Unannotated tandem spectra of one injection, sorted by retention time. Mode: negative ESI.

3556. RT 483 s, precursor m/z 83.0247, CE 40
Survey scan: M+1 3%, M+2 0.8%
strong (>30%): 83.025
weak (<5%): 68.001

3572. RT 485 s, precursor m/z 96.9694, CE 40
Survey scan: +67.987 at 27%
strong (>30%): 78.959
medium (5-30%): 96.969

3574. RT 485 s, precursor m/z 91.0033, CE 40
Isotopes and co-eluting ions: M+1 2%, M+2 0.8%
strong (>30%): 53.224 58.147 61.217 65.014 68.448 74.767

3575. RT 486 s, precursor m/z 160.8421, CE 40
strong (>30%): 160.842
medium (5-30%): 71.013 73.029 104.987 131.037 132.982 152.131

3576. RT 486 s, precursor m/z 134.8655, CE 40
strong (>30%): 134.866
medium (5-30%): 79.957
weak (<5%): 102.279 106.248

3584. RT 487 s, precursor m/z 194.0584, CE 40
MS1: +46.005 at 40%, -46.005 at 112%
strong (>30%): 74.048 87.014 87.978 100.747

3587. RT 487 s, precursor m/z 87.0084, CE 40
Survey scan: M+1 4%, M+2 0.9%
strong (>30%): 87.008
medium (5-30%): 56.145 72.193

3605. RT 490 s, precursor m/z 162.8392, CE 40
strong (>30%): 75.027 162.839
medium (5-30%): 118.993
weak (<5%): 70.886 121.052

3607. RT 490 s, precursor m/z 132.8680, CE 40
strong (>30%): 132.868
weak (<5%): 72.084 96.970

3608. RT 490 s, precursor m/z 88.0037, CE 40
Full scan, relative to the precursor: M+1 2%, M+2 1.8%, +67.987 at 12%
strong (>30%): 60.993 88.003
medium (5-30%): 64.059

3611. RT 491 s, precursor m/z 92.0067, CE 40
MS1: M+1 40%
strong (>30%): 65.014

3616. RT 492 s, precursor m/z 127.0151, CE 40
strong (>30%): 52.908 82.946 82.989 92.088 127.015

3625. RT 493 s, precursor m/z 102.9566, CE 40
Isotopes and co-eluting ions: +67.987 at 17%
strong (>30%): 59.013
medium (5-30%): 51.133 74.962 79.996

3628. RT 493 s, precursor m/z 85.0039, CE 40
strong (>30%): 85.004
medium (5-30%): 57.993
weak (<5%): 52.077 64.945

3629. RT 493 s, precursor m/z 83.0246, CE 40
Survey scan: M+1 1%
strong (>30%): 83.025
weak (<5%): 68.001

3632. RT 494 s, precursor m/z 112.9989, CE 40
strong (>30%): 68.995

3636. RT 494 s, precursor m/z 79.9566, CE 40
strong (>30%): 79.957
weak (<5%): 50.958 54.707

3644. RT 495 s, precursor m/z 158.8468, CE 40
strong (>30%): 102.988 130.984 158.847
medium (5-30%): 86.994 114.093 115.077 129.939 156.077

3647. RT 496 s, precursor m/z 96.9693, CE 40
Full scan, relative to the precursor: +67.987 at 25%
strong (>30%): 78.959
medium (5-30%): 96.969

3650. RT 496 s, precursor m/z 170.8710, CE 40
strong (>30%): 126.881
weak (<5%): 68.995 102.957 109.950 114.952

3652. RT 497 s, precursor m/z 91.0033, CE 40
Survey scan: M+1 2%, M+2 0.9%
strong (>30%): 55.455 58.740 65.014 75.803 78.752

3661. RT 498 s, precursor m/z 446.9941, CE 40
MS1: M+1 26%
strong (>30%): 79.957 146.962 212.004 227.276
medium (5-30%): 51.944 77.077 80.965 110.109 132.047 179.060 242.885 289.851 426.845

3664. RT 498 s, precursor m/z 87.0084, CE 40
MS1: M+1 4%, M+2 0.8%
strong (>30%): 87.008
medium (5-30%): 53.360 58.347 65.194 71.312

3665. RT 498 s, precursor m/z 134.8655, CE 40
strong (>30%): 134.866
medium (5-30%): 79.957
weak (<5%): 98.053 101.946

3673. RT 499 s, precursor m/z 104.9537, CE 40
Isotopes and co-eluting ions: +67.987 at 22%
strong (>30%): 90.020 90.562 94.265

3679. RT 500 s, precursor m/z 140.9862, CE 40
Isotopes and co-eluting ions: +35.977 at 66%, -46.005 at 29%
strong (>30%): 53.072 54.270 58.800 60.735 61.732 87.354 112.811 128.342 130.381 137.695

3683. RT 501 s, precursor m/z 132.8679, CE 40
strong (>30%): 132.868
medium (5-30%): 96.970
weak (<5%): 78.959 96.869

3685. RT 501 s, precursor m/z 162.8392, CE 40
strong (>30%): 118.993 162.839
medium (5-30%): 94.981
weak (<5%): 73.039 115.153 131.847

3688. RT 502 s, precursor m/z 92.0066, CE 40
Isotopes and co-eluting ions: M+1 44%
strong (>30%): 65.014
weak (<5%): 79.960

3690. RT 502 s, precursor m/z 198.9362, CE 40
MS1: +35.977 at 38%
strong (>30%): 61.988 98.956 114.952 142.947
medium (5-30%): 100.997 103.976 131.072

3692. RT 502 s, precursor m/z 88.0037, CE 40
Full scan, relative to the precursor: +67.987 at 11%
strong (>30%): 60.992 88.004
medium (5-30%): 78.931

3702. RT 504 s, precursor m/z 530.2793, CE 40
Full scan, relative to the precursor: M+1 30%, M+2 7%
strong (>30%): 530.279
medium (5-30%): 75.072 79.957 177.962 195.868 266.309 307.887

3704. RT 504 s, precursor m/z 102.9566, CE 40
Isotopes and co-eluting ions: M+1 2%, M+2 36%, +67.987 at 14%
strong (>30%): 59.013
medium (5-30%): 57.034 61.988 74.962

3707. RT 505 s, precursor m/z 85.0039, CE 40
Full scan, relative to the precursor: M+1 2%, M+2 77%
strong (>30%): 85.004
medium (5-30%): 57.993

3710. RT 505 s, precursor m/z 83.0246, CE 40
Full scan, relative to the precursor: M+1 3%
strong (>30%): 83.025
weak (<5%): 68.001 71.077

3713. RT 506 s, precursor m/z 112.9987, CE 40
strong (>30%): 68.995
weak (<5%): 84.990

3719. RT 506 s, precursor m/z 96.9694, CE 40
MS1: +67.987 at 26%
strong (>30%): 78.959
medium (5-30%): 96.969

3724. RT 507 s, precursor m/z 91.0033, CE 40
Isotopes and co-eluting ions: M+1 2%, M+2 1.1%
strong (>30%): 50.491 53.819 56.543 57.433 72.572

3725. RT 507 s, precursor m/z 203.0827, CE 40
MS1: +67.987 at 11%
strong (>30%): 75.027
medium (5-30%): 84.045

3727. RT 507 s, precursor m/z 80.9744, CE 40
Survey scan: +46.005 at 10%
strong (>30%): 50.454 54.439 66.063

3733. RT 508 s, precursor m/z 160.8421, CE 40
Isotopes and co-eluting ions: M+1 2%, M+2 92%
strong (>30%): 160.842
medium (5-30%): 73.029 104.986
weak (<5%): 54.980 59.013 66.944 132.982

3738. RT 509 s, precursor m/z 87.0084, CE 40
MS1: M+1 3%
strong (>30%): 87.008
medium (5-30%): 51.078 59.013 63.090

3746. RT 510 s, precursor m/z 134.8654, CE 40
strong (>30%): 134.866
medium (5-30%): 79.957

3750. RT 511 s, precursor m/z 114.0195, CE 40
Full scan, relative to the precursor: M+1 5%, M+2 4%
strong (>30%): 68.995
medium (5-30%): 71.013
weak (<5%): 69.998 72.009 114.020

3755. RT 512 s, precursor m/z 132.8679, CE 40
strong (>30%): 132.868
medium (5-30%): 96.969
weak (<5%): 52.490 65.794 73.448 75.428

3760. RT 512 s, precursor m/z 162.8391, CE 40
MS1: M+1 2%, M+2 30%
strong (>30%): 162.839
medium (5-30%): 118.993
weak (<5%): 94.981

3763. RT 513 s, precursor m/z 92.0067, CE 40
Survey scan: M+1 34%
strong (>30%): 65.014

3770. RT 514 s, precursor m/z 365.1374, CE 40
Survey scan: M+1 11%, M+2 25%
strong (>30%): 95.042 109.085 154.115 218.967 329.320

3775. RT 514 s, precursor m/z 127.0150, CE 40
strong (>30%): 51.025 82.946 82.985 127.015

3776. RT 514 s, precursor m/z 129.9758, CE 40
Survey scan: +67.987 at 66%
strong (>30%): 61.988
weak (<5%): 74.064 81.978

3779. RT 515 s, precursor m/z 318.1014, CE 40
strong (>30%): 60.980 79.957 87.008 92.087 124.007 144.045

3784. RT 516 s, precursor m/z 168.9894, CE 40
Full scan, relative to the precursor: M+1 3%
strong (>30%): 168.989
medium (5-30%): 87.755 104.336

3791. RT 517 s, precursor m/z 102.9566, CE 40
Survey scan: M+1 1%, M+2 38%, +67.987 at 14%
strong (>30%): 59.013 74.962
medium (5-30%): 61.988 75.008

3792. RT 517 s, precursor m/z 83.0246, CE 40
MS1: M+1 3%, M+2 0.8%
strong (>30%): 83.025
weak (<5%): 68.001

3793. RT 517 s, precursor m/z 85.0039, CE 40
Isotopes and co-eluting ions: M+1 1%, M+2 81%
strong (>30%): 85.004
medium (5-30%): 57.993
weak (<5%): 52.019

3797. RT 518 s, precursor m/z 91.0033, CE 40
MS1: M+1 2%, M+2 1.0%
strong (>30%): 65.014 71.722 83.308

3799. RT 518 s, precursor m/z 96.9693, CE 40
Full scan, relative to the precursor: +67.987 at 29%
strong (>30%): 78.959
medium (5-30%): 96.969

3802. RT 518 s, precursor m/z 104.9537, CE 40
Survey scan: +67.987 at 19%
strong (>30%): 60.237 61.935 71.429 75.866 93.144 103.195

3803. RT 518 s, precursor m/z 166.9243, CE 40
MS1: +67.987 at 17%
strong (>30%): 110.935 138.930
medium (5-30%): 51.504 84.325
weak (<5%): 79.897 105.692 106.343 141.249 150.691

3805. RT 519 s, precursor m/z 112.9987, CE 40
strong (>30%): 68.995

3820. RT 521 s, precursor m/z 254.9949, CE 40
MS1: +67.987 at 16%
strong (>30%): 107.050
medium (5-30%): 78.959 79.957 81.929 87.111 90.030 90.997 129.131 182.010 187.008 236.844

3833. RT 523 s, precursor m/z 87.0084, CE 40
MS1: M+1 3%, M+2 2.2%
strong (>30%): 87.008
medium (5-30%): 60.126 63.529

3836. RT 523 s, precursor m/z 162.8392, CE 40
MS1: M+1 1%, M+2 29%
strong (>30%): 118.993 162.839
weak (<5%): 110.862 150.032

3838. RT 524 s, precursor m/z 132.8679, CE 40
strong (>30%): 132.868
medium (5-30%): 96.969
weak (<5%): 68.995 78.959 97.089 129.903

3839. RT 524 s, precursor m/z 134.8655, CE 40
strong (>30%): 134.866
weak (<5%): 62.891 79.957

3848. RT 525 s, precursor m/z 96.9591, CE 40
strong (>30%): 78.959
medium (5-30%): 96.960

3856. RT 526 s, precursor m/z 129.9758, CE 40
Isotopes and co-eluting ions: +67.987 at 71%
strong (>30%): 61.988
weak (<5%): 62.042 122.012

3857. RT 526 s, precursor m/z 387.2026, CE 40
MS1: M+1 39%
strong (>30%): 59.013 75.009 87.880 210.937 222.130

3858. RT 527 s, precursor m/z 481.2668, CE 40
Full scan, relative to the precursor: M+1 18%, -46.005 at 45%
strong (>30%): 55.016 55.989 232.140 346.058 361.223

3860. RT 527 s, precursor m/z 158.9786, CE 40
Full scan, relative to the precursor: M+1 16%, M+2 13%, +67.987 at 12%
strong (>30%): 102.988 130.984
medium (5-30%): 87.045

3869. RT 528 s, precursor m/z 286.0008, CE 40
strong (>30%): 96.960
medium (5-30%): 66.816 75.356 78.769 80.741 208.185 251.953

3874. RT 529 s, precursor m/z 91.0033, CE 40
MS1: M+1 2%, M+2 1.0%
strong (>30%): 58.020 65.014 86.031

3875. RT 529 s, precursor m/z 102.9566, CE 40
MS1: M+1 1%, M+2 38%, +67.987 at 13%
strong (>30%): 59.013
medium (5-30%): 55.989 61.988 74.961 102.957

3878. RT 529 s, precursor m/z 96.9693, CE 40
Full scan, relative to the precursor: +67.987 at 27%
strong (>30%): 78.959
medium (5-30%): 96.969

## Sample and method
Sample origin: Canis lupus familiaris
Instrument: Thermo Q Exactive Orbitrap
Material: serum
This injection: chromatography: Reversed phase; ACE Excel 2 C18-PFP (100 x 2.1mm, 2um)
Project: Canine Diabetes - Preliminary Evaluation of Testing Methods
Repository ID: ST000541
